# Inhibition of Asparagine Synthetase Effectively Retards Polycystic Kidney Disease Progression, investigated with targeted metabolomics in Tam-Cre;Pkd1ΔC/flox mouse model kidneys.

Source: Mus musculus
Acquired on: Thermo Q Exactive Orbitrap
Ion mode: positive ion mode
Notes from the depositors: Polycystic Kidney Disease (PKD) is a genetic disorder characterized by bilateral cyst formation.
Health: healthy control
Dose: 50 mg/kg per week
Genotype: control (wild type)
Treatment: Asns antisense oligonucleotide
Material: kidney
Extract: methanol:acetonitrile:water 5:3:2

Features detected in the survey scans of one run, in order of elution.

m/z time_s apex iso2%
130.008 72 8.8e4 -
154.967 73 6.7e4 -
99.014 74 4.1e5 -
90.009 74 2.0e5 -
83.536 74 7.7e4 -
91.028 74 6.9e4 -
82.537 75 5.5e5 -
70.013 75 1.6e5 -
182.985 75 1.1e6 -
101.012 75 5.8e4 -
69.070 75 5.5e4 -
120.024 76 6.0e4 -
113.528 77 9.9e4 -
101.509 79 1.3e5 -
445.120 79 5.7e4 -
131.904 81 6.8e4 -
110.020 83 1.4e6 -
79.018 83 2.1e5 -
87.004 84 3.2e5 -
87.081 84 2.8e5 -
297.082 84 2.0e5 -
99.044 84 7.6e4 -
73.065 84 6.1e4 -
101.096 84 1.4e5 -
276.897 84 6.5e4 -
119.086 84 6.0e5 -
120.081 85 1.1e5 -
219.080 85 9.4e4 -
166.086 85 8.3e5 -
125.986 85 1.1e5 -
110.020 86 1.5e6 -
99.014 86 4.2e5 -
104.542 86 5.7e4 -
148.977 86 4.2e5 -
182.985 86 1.2e6 -
75.055 86 7.5e4 -
162.998 86 6.3e4 -
110.522 87 1.5e5 -
99.014 88 4.1e5 -
266.884 88 1.5e5 -
